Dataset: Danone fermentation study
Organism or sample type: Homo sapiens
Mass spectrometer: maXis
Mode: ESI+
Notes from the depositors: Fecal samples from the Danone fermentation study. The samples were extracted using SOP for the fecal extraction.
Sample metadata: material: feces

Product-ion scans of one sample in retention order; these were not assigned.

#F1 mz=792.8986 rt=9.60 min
792.8995 [1.000]
789.8486 [0.055]
747.7661 [0.049]
790.8414 [0.046]
172.1380 [0.038]
365.2705 [0.038]
790.8901 [0.035]
789.3500 [0.034]
157.1834 [0.032]
115.1169 [0.029]
117.1356 [0.028]
790.7518 [0.025]
447.4053 [0.023]
689.6634 [0.023]
714.8226 [0.023]
166.1660 [0.022]
99.1188 [0.022]
445.4402 [0.022]
235.2476 [0.021]
482.4843 [0.021]
788.9016 [0.021]
130.1078 [0.021]
233.2598 [0.021]
715.7899 [0.021]
130.1447 [0.020]
232.7668 [0.020]
727.6572 [0.020]
167.1305 [0.019]
213.2642 [0.019]
774.8418 [0.019]
163.0614 [0.019]
748.7816 [0.019]
784.6588 [0.019]

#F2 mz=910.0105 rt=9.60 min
117.1343 [1.000]
175.2007 [0.963]
233.2639 [0.693]
157.1830 [0.470]
101.1349 [0.401]
291.3294 [0.329]
108.1269 [0.285]
87.0764 [0.271]
99.1172 [0.258]
115.1191 [0.250]
204.2301 [0.200]
262.2944 [0.193]
137.1570 [0.180]
349.3904 [0.179]
320.3551 [0.146]
159.1994 [0.142]
166.1904 [0.138]
224.2587 [0.118]
657.7307 [0.117]
100.1211 [0.113]
262.7966 [0.110]
345.8661 [0.110]
233.7667 [0.103]
158.1855 [0.098]
329.3676 [0.098]
425.4713 [0.093]
292.3358 [0.091]
416.4668 [0.091]
715.7916 [0.091]
231.2456 [0.088]
893.9572 [0.084]
378.4165 [0.079]
300.3254 [0.076]
157.1597 [0.075]
287.2989 [0.071]
350.3909 [0.066]

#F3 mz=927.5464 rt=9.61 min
621.6522 [1.000]
737.7811 [0.969]
679.7153 [0.903]
505.5299 [0.780]
795.8466 [0.751]
563.5916 [0.690]
853.9084 [0.635]
447.4642 [0.543]
117.1344 [0.507]
680.7176 [0.471]
911.9745 [0.460]
389.3969 [0.437]
796.8482 [0.429]
233.2608 [0.386]
87.0760 [0.378]
854.9127 [0.368]
622.6630 [0.353]
738.7867 [0.353]
912.9792 [0.349]
175.1990 [0.335]
99.1158 [0.316]
927.5571 [0.300]
157.1810 [0.287]
115.1188 [0.273]
506.5303 [0.241]
921.0005 [0.238]
302.3222 [0.220]
371.3770 [0.212]
387.3840 [0.203]
564.5980 [0.200]
215.2259 [0.199]
81.0600 [0.178]
921.4974 [0.168]
681.7247 [0.164]
448.4668 [0.161]
735.7633 [0.158]

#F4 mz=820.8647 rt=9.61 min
820.8677 [1.000]
818.8871 [0.454]
818.3914 [0.448]
157.1830 [0.280]
797.8586 [0.190]
764.4731 [0.171]
764.8170 [0.165]
81.0614 [0.149]
765.1541 [0.138]
816.8721 [0.118]
175.1996 [0.110]
99.1154 [0.106]
768.8181 [0.104]
798.8496 [0.101]
817.9230 [0.101]
290.8488 [0.086]
818.9713 [0.084]
817.3499 [0.081]
798.3578 [0.079]
101.1080 [0.078]
799.8545 [0.078]
817.8856 [0.078]
115.1182 [0.070]
117.1322 [0.068]
365.2788 [0.068]
765.4783 [0.068]
100.1228 [0.067]
602.6302 [0.067]
684.6857 [0.059]
339.2339 [0.058]
719.7649 [0.056]
216.1243 [0.054]
371.3806 [0.054]
740.3092 [0.054]
757.8188 [0.054]
799.3477 [0.054]

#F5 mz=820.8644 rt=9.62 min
820.8661 [1.000]
818.8917 [0.368]
818.3881 [0.346]
764.8135 [0.171]
764.4832 [0.135]
99.1176 [0.114]
817.8811 [0.108]
233.2625 [0.099]
797.8483 [0.097]
765.1520 [0.096]
816.8674 [0.095]
798.3585 [0.089]
157.1824 [0.073]
215.2452 [0.062]
817.9636 [0.062]
206.2186 [0.061]
264.2861 [0.060]
235.2500 [0.057]
371.3853 [0.057]
81.0612 [0.054]
177.1860 [0.053]
117.1327 [0.048]
817.3870 [0.048]
322.3460 [0.045]
817.1641 [0.045]
175.1993 [0.043]
765.5066 [0.042]
429.4508 [0.041]
819.2021 [0.040]
798.8509 [0.038]
102.1104 [0.038]
146.1684 [0.037]
768.8344 [0.037]
799.3458 [0.035]
819.2464 [0.033]
291.3221 [0.032]

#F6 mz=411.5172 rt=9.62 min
95.1189 [1.000]
161.1591 [0.671]
109.1458 [0.532]
123.1645 [0.506]
161.1975 [0.468]
163.1709 [0.456]
177.2191 [0.443]
137.1006 [0.380]
191.2467 [0.380]
271.2631 [0.380]
272.3112 [0.367]
137.1796 [0.329]
275.3421 [0.329]
97.0981 [0.304]
119.1295 [0.304]
151.0948 [0.304]
150.1567 [0.291]
175.1075 [0.291]
177.1944 [0.279]
207.0787 [0.279]
105.1043 [0.266]
134.1571 [0.266]
155.1524 [0.266]
163.2080 [0.266]
243.2994 [0.266]
319.3368 [0.266]
301.2624 [0.253]
229.2788 [0.228]
408.8210 [0.203]
409.3836 [0.203]

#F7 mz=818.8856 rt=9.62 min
815.8680 [1.000]
818.8849 [0.813]
816.3646 [0.571]
815.3458 [0.542]
814.8534 [0.458]
816.8732 [0.287]
117.1330 [0.273]
764.8103 [0.240]
157.1804 [0.220]
797.8519 [0.195]
765.1564 [0.166]
175.1942 [0.156]
765.4861 [0.152]
817.3647 [0.117]
814.9297 [0.115]
764.4636 [0.101]
814.7104 [0.101]
533.5402 [0.099]
816.2347 [0.099]
99.1133 [0.096]
764.4950 [0.096]
115.1173 [0.094]
466.8455 [0.086]
87.0719 [0.084]
507.5425 [0.082]
792.3224 [0.080]
815.5856 [0.080]
329.3204 [0.076]
685.7051 [0.074]
584.7476 [0.070]
777.8293 [0.070]
814.7883 [0.070]
261.8024 [0.068]
337.2312 [0.068]
765.8320 [0.066]

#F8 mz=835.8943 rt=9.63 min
835.8940 [1.000]
496.5148 [0.261]
833.9183 [0.235]
117.1348 [0.215]
101.1091 [0.158]
175.1996 [0.154]
833.4189 [0.148]
467.4858 [0.143]
99.1154 [0.132]
337.2286 [0.132]
101.1331 [0.127]
438.4536 [0.125]
87.0759 [0.124]
783.4985 [0.121]
409.4202 [0.118]
264.2819 [0.117]
244.2535 [0.114]
784.4968 [0.110]
583.6232 [0.106]
497.0267 [0.105]
81.0611 [0.101]
831.8917 [0.098]
783.1581 [0.097]
795.8431 [0.097]
389.3972 [0.094]
833.8604 [0.094]
737.7994 [0.093]
584.1163 [0.091]
325.3444 [0.090]
526.0594 [0.088]
186.1960 [0.087]
554.5695 [0.087]
157.1818 [0.084]
834.3890 [0.084]
273.3091 [0.083]
642.1730 [0.083]

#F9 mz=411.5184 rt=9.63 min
161.1581 [1.000]
177.2308 [0.901]
135.1661 [0.648]
164.2114 [0.615]
81.1003 [0.583]
175.1783 [0.561]
149.1890 [0.527]
137.1812 [0.517]
409.3600 [0.517]
131.1363 [0.396]
121.1436 [0.374]
409.9918 [0.352]
272.3243 [0.341]
377.4161 [0.330]
103.0775 [0.319]
145.1554 [0.319]
151.1989 [0.319]
163.1659 [0.319]
402.0434 [0.319]
93.1063 [0.308]
109.1337 [0.308]
348.7690 [0.308]
123.1656 [0.297]
85.9560 [0.286]
164.1792 [0.286]
190.9728 [0.286]
133.1548 [0.275]
175.2056 [0.264]
182.0102 [0.264]
251.2771 [0.264]
159.1685 [0.253]
171.1801 [0.253]
189.2383 [0.253]
279.1342 [0.253]
408.1519 [0.242]

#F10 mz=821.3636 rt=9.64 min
821.3649 [1.000]
818.3849 [0.325]
818.8876 [0.244]
764.4795 [0.203]
765.1520 [0.182]
819.3969 [0.118]
293.3151 [0.098]
157.1807 [0.086]
764.8121 [0.079]
337.2307 [0.076]
798.3511 [0.075]
797.8544 [0.072]
817.3792 [0.072]
99.1177 [0.064]
817.9421 [0.056]
769.3093 [0.052]
255.2501 [0.051]
817.8924 [0.050]
117.1352 [0.047]
235.2478 [0.045]
816.9236 [0.045]
819.6888 [0.045]
776.8354 [0.044]
233.2620 [0.041]
505.5450 [0.041]
775.8104 [0.041]
322.2894 [0.040]
215.2482 [0.039]
776.7963 [0.039]
81.0583 [0.038]
264.2838 [0.038]
816.8743 [0.038]
224.7688 [0.037]
327.0863 [0.037]
799.3685 [0.037]

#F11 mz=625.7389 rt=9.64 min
625.7353 [1.000]
447.4589 [0.306]
621.6518 [0.291]
389.3975 [0.288]
247.9221 [0.269]
505.5251 [0.257]
186.1935 [0.245]
81.0609 [0.219]
563.5871 [0.216]
175.1983 [0.190]
409.4217 [0.181]
273.2913 [0.180]
467.4853 [0.165]
267.2786 [0.164]
438.4514 [0.160]
215.2290 [0.158]
331.3415 [0.150]
525.5511 [0.144]
496.5181 [0.137]
622.6618 [0.134]
305.9913 [0.126]
506.5298 [0.114]
117.1341 [0.111]
286.9646 [0.109]
233.2668 [0.103]
273.7910 [0.102]
371.3845 [0.102]
101.1334 [0.093]
244.7630 [0.093]
468.4864 [0.091]
325.6801 [0.090]
244.2590 [0.089]
438.9570 [0.086]
99.1170 [0.082]

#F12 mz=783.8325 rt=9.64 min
783.8339 [1.000]
781.8425 [0.507]
87.0744 [0.350]
782.1693 [0.240]
781.5181 [0.197]
780.5170 [0.180]
779.8031 [0.155]
445.3970 [0.136]
780.8341 [0.120]
215.2256 [0.115]
203.2097 [0.107]
780.8970 [0.105]
779.8506 [0.102]
780.1762 [0.098]
175.1985 [0.097]
365.2847 [0.089]
555.0900 [0.089]
206.2241 [0.083]
101.1071 [0.075]
259.7737 [0.073]
767.8054 [0.073]
782.0566 [0.072]

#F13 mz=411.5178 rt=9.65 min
163.1732 [1.000]
161.1580 [0.964]
83.1189 [0.869]
175.1771 [0.797]
97.0978 [0.774]
95.1193 [0.726]
185.1989 [0.726]
149.1525 [0.607]
149.1916 [0.571]
135.1643 [0.524]
123.1241 [0.476]
119.1278 [0.464]
173.2081 [0.441]
409.3179 [0.428]
409.4311 [0.417]
117.0236 [0.405]
147.1330 [0.405]
102.1322 [0.381]
219.2329 [0.381]
203.2511 [0.369]
128.1058 [0.357]
133.1134 [0.345]
173.1636 [0.345]
307.9967 [0.345]
121.1275 [0.321]
143.1359 [0.321]
243.3046 [0.321]
409.8173 [0.321]
121.1043 [0.309]
146.1610 [0.298]
176.2211 [0.298]
295.3281 [0.298]
340.3077 [0.298]
408.7310 [0.298]

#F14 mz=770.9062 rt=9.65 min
752.8889 [1.000]
590.7728 [0.944]
753.8947 [0.580]
591.7753 [0.422]
572.7576 [0.339]
573.7617 [0.255]
768.8834 [0.132]
117.1329 [0.123]
175.1989 [0.121]
767.8809 [0.114]
574.7689 [0.110]
560.7552 [0.104]
754.8961 [0.096]
262.2742 [0.085]
337.2338 [0.084]
605.6757 [0.080]
769.1607 [0.068]
767.9253 [0.067]
590.6938 [0.064]
575.7772 [0.058]
87.0765 [0.057]
147.1717 [0.057]
244.2480 [0.054]
474.0555 [0.053]
247.3001 [0.051]
768.8279 [0.050]
489.4922 [0.049]
285.9682 [0.048]
534.5939 [0.047]
157.1776 [0.045]
707.7639 [0.044]
259.9518 [0.042]
373.3889 [0.042]
81.0606 [0.041]
292.9591 [0.041]

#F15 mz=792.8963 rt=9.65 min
792.8971 [1.000]
482.4902 [0.028]
623.7025 [0.026]
87.0743 [0.025]
117.1367 [0.023]
789.8442 [0.021]
790.8495 [0.021]
788.8485 [0.018]
624.7095 [0.016]
99.1171 [0.014]
175.2071 [0.014]
483.5045 [0.014]
789.4969 [0.013]
277.3444 [0.013]
625.7087 [0.012]
789.1750 [0.012]
89.0904 [0.012]
748.7757 [0.012]
97.1018 [0.011]
261.2674 [0.011]
747.7549 [0.011]
511.5163 [0.010]
365.2757 [0.010]
480.0025 [0.010]
166.1612 [0.010]
282.3010 [0.010]
790.1644 [0.010]
790.3701 [0.010]
174.1551 [0.010]
474.4457 [0.010]
478.4069 [0.010]
515.6127 [0.010]
149.1093 [0.009]
323.3408 [0.009]
710.0845 [0.009]
753.3136 [0.009]

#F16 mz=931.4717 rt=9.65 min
929.5182 [1.000]
931.4744 [0.979]
679.7162 [0.202]
737.7856 [0.188]
621.6495 [0.182]
563.5878 [0.165]
928.5004 [0.158]
928.9966 [0.157]
87.0753 [0.135]
447.4607 [0.134]
795.8460 [0.114]
505.5238 [0.103]
853.9113 [0.101]
99.1172 [0.094]
175.2005 [0.089]
908.4659 [0.088]
117.1339 [0.082]
389.3963 [0.082]
738.7880 [0.076]
680.7230 [0.075]
907.9656 [0.071]
233.2638 [0.069]
927.5416 [0.067]
796.8523 [0.067]
911.9728 [0.065]
854.9087 [0.065]
564.5899 [0.064]
622.6652 [0.051]
81.0610 [0.049]
371.3851 [0.049]
448.4671 [0.048]
215.2253 [0.041]
908.9681 [0.041]
313.3133 [0.037]
912.9769 [0.036]
445.4453 [0.036]

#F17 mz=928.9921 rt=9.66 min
928.9966 [1.000]
563.5903 [0.726]
737.7771 [0.665]
795.8438 [0.583]
621.6531 [0.581]
679.7169 [0.569]
87.0758 [0.468]
853.9074 [0.466]
175.1995 [0.405]
505.5280 [0.393]
564.5919 [0.393]
447.4566 [0.380]
907.9636 [0.374]
927.0393 [0.353]
233.2626 [0.321]
911.9736 [0.321]
908.4734 [0.320]
389.3992 [0.308]
117.1333 [0.296]
99.1159 [0.260]
738.7808 [0.260]
908.9616 [0.245]
331.3370 [0.239]
926.0158 [0.226]
921.5075 [0.223]
506.5320 [0.214]
680.7207 [0.209]
796.8547 [0.207]
81.0618 [0.174]
926.5230 [0.174]
186.1918 [0.158]
622.6533 [0.157]
854.9272 [0.156]
912.9742 [0.153]
313.3154 [0.146]
244.2572 [0.141]

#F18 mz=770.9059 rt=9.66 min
752.8899 [1.000]
753.8939 [0.609]
590.7748 [0.584]
591.7784 [0.387]
572.7585 [0.254]
754.8961 [0.111]
573.7634 [0.107]
117.1339 [0.093]
592.7756 [0.092]
233.2627 [0.078]
608.7892 [0.064]
87.0775 [0.063]
767.8788 [0.063]
175.1987 [0.059]
186.1916 [0.054]
767.8153 [0.047]
560.7492 [0.046]
365.2719 [0.045]
768.8384 [0.044]
768.9106 [0.043]
119.1301 [0.041]
262.2973 [0.041]
389.3984 [0.041]
101.1301 [0.038]
561.7529 [0.036]
574.7679 [0.033]
590.6859 [0.031]
229.2288 [0.029]
755.8888 [0.028]
486.4886 [0.027]
753.8164 [0.027]
195.8775 [0.027]
118.1378 [0.026]
752.7667 [0.026]
177.1883 [0.026]
81.0606 [0.026]

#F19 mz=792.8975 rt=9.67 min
792.8971 [1.000]
789.8387 [0.031]
87.0764 [0.023]
482.4932 [0.023]
376.4590 [0.022]
788.8282 [0.019]
789.1559 [0.017]
99.1152 [0.016]
483.5005 [0.015]
789.3546 [0.015]
790.8705 [0.014]
747.7658 [0.013]
172.1346 [0.013]
337.2321 [0.013]
630.7778 [0.013]
772.7794 [0.012]
621.6544 [0.011]
125.1079 [0.010]
108.1298 [0.010]
261.2203 [0.009]
365.2685 [0.009]
625.7501 [0.009]
118.1364 [0.009]
418.4533 [0.009]
679.7109 [0.009]
115.1186 [0.008]
129.1134 [0.008]
166.1898 [0.008]
444.5020 [0.008]
376.3191 [0.008]
697.6476 [0.008]
749.3029 [0.008]
623.7217 [0.008]
731.2320 [0.008]
769.3199 [0.008]

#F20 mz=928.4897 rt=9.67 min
928.4985 [1.000]
679.7185 [0.585]
737.7755 [0.580]
621.6577 [0.571]
563.5863 [0.558]
87.0758 [0.549]
908.4595 [0.476]
117.1335 [0.440]
795.8391 [0.393]
505.5298 [0.369]
907.9645 [0.359]
911.9685 [0.357]
853.9119 [0.342]
926.5215 [0.292]
908.9704 [0.274]
447.4623 [0.266]
738.7839 [0.261]
175.1997 [0.254]
506.5351 [0.229]
389.3934 [0.226]
854.9111 [0.226]
622.6533 [0.209]
101.1346 [0.189]
912.9878 [0.189]
796.8442 [0.185]
564.5912 [0.181]
926.0181 [0.181]
331.3458 [0.163]
680.7294 [0.163]
99.1163 [0.153]
81.0608 [0.144]
677.7122 [0.139]
390.3993 [0.138]
661.7100 [0.138]
233.2626 [0.136]
360.3822 [0.136]

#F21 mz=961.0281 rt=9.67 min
961.0278 [1.000]
792.9012 [0.222]
793.9005 [0.170]
959.0437 [0.170]
958.5658 [0.160]
957.5319 [0.068]
337.2340 [0.067]
958.0529 [0.064]
932.4911 [0.049]
389.3999 [0.048]
99.1171 [0.043]
959.5106 [0.043]
87.0724 [0.042]
853.9096 [0.039]
622.6584 [0.038]
621.6427 [0.037]
563.5884 [0.036]
795.8576 [0.036]
957.6755 [0.033]
793.7872 [0.033]
792.7913 [0.031]
175.2012 [0.030]
854.9308 [0.030]
738.7754 [0.026]
851.8894 [0.026]
872.8820 [0.025]
447.4593 [0.025]
796.8663 [0.025]
564.5781 [0.023]
265.2684 [0.022]
505.5178 [0.022]
506.0658 [0.022]
679.7230 [0.022]
957.9531 [0.022]
737.7667 [0.022]
794.8231 [0.022]

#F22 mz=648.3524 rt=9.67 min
337.2312 [1.000]
648.3494 [0.762]
338.2365 [0.141]
302.3200 [0.079]
81.0603 [0.071]
331.3485 [0.068]
646.6873 [0.061]
447.4588 [0.061]
305.9929 [0.048]
389.4084 [0.048]
467.4897 [0.046]
645.7819 [0.044]
227.9006 [0.041]
621.6614 [0.039]
117.1344 [0.039]
339.2348 [0.039]
227.2870 [0.034]
157.1826 [0.034]
361.3618 [0.034]
244.2575 [0.033]
645.7457 [0.033]
286.9693 [0.032]
644.7352 [0.032]
175.1931 [0.031]
215.2201 [0.028]
646.0266 [0.027]
505.5286 [0.027]
101.1093 [0.026]
249.1568 [0.025]
516.5333 [0.025]

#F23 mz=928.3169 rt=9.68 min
928.3209 [1.000]
87.0591 [0.474]
907.7871 [0.429]
737.6503 [0.380]
908.2958 [0.307]
679.5933 [0.303]
621.5356 [0.252]
563.4869 [0.236]
908.7875 [0.231]
853.7476 [0.206]
447.3774 [0.205]
926.3433 [0.203]
505.4288 [0.198]
795.7021 [0.192]
117.1105 [0.163]
925.8351 [0.162]
738.6467 [0.148]
389.3221 [0.139]
233.2177 [0.116]
844.2153 [0.111]
796.7011 [0.109]
564.4898 [0.105]
622.5398 [0.105]
680.5879 [0.099]
291.2672 [0.098]
909.2859 [0.097]
99.0997 [0.094]
878.7660 [0.094]
273.2378 [0.085]
911.8110 [0.083]
924.8219 [0.081]
157.1481 [0.077]
203.1682 [0.076]
331.2667 [0.076]
506.4272 [0.072]
925.2986 [0.072]

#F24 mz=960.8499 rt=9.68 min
960.8507 [1.000]
958.8745 [0.258]
958.3658 [0.146]
792.7465 [0.108]
793.7588 [0.057]
957.8602 [0.055]
795.6961 [0.045]
679.5915 [0.039]
337.1685 [0.034]
505.4349 [0.034]
931.8148 [0.033]
957.3773 [0.033]
563.4836 [0.030]
932.3286 [0.026]
117.1140 [0.025]
99.0967 [0.025]
794.7587 [0.025]
291.2733 [0.023]
911.8107 [0.022]
737.6371 [0.022]
956.9188 [0.022]
545.4918 [0.021]
506.4307 [0.020]
185.1481 [0.019]
950.8802 [0.019]
958.7205 [0.019]
853.7780 [0.019]
958.4630 [0.017]
621.5287 [0.016]
680.5948 [0.015]
233.2304 [0.014]
619.5187 [0.014]
958.1662 [0.014]
157.1477 [0.014]
679.5538 [0.013]
175.1691 [0.013]

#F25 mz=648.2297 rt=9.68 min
337.1684 [1.000]
648.2322 [0.729]
338.1738 [0.128]
117.1125 [0.081]
215.1852 [0.072]
81.0460 [0.042]
505.4341 [0.039]
305.9315 [0.032]
563.4786 [0.030]
331.2881 [0.029]
445.3623 [0.028]
267.2252 [0.027]
447.3795 [0.027]
467.4020 [0.027]
646.6333 [0.025]
646.5447 [0.025]
87.0618 [0.024]
438.3725 [0.024]
306.2659 [0.024]
186.1638 [0.023]
621.5338 [0.023]
234.2091 [0.023]
408.3337 [0.022]
562.2156 [0.022]
381.6919 [0.021]
400.3342 [0.021]
115.0960 [0.021]
645.5933 [0.021]

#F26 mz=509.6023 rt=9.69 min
509.5988 [1.000]
254.2974 [0.990]
282.3313 [0.980]
281.3496 [0.321]
283.3318 [0.284]
255.2989 [0.276]
253.3083 [0.185]
271.3252 [0.181]
142.9663 [0.145]
226.2640 [0.127]
310.3693 [0.117]
299.3586 [0.094]
300.3614 [0.077]
256.3044 [0.076]
254.2544 [0.064]
299.3158 [0.059]
506.4452 [0.059]
327.4004 [0.055]
227.2683 [0.052]
229.2666 [0.050]
282.2732 [0.046]
298.9567 [0.046]
85.1176 [0.044]
251.1407 [0.044]
262.9670 [0.043]
142.9429 [0.040]
299.0661 [0.040]
105.0642 [0.037]
244.0853 [0.037]
507.4129 [0.036]
95.1009 [0.035]
205.0538 [0.033]
417.8858 [0.033]
507.2851 [0.033]
233.1255 [0.032]
257.3135 [0.032]

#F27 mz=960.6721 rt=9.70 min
960.6700 [1.000]
958.1901 [0.204]
958.6917 [0.188]
957.6935 [0.045]
957.1777 [0.041]
679.4547 [0.036]
99.0799 [0.030]
958.0182 [0.029]
792.6032 [0.028]
621.4319 [0.026]
853.5829 [0.025]
331.2079 [0.025]
117.0879 [0.024]
175.1307 [0.024]
956.7148 [0.023]
337.1107 [0.022]
505.3382 [0.022]
932.6723 [0.021]
795.5399 [0.020]
931.1129 [0.020]
737.4990 [0.019]
563.3790 [0.019]
87.0438 [0.018]
447.2999 [0.018]
931.6472 [0.018]
313.1969 [0.018]
503.3270 [0.018]
911.6046 [0.017]
956.6086 [0.017]
957.3262 [0.016]
360.2443 [0.016]
854.5886 [0.015]
912.6183 [0.015]
930.6240 [0.014]
680.4812 [0.013]
949.6671 [0.013]

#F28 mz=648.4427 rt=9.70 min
648.4447 [1.000]
337.1037 [0.888]
338.1078 [0.105]
117.0902 [0.074]
215.1469 [0.063]
646.7963 [0.054]
621.4196 [0.053]
247.8287 [0.051]
646.4633 [0.044]
447.2979 [0.044]
305.8698 [0.044]
267.1776 [0.039]
467.8123 [0.034]
646.5166 [0.034]
175.1340 [0.033]
389.2495 [0.032]
186.1217 [0.031]
645.5435 [0.030]
646.9396 [0.030]
645.5101 [0.030]
448.3047 [0.028]
157.1014 [0.028]
81.0291 [0.026]
612.4172 [0.026]
487.3265 [0.026]
505.3393 [0.026]
99.0801 [0.025]
380.2452 [0.025]
645.4790 [0.025]
467.3164 [0.024]
409.7664 [0.023]
564.3846 [0.023]
291.2174 [0.022]

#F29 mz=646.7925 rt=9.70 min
337.1046 [1.000]
117.0916 [0.214]
81.0300 [0.157]
244.1685 [0.132]
186.1253 [0.130]
447.2983 [0.129]
505.3376 [0.125]
644.4600 [0.118]
286.8597 [0.116]
215.1446 [0.115]
99.0792 [0.095]
267.1820 [0.093]
361.2372 [0.084]
389.2475 [0.081]
467.3155 [0.081]
429.2827 [0.078]
311.2156 [0.075]
273.1919 [0.072]
337.0570 [0.070]
563.3835 [0.070]
621.4167 [0.065]
248.1671 [0.063]
158.1250 [0.061]
313.1938 [0.060]
641.1288 [0.060]

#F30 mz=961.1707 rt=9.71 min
961.1706 [1.000]
959.6643 [0.242]
958.1917 [0.195]
958.6919 [0.190]
959.1882 [0.125]
957.1841 [0.032]
679.4623 [0.029]
957.6893 [0.029]
737.5002 [0.026]
795.5371 [0.024]
175.1321 [0.023]
117.0889 [0.023]
447.2892 [0.021]
853.5783 [0.021]
505.3335 [0.020]
389.2497 [0.017]
796.5316 [0.015]
563.3735 [0.014]
738.5042 [0.013]
621.4107 [0.013]
99.0792 [0.012]
959.0852 [0.011]
302.2088 [0.011]
337.1090 [0.011]
854.5905 [0.009]
115.0739 [0.009]
677.4393 [0.009]
445.2794 [0.008]
911.6268 [0.008]
101.0691 [0.008]
157.1077 [0.008]
792.6413 [0.008]
937.6603 [0.008]
503.3068 [0.007]
680.4540 [0.007]
958.0671 [0.007]
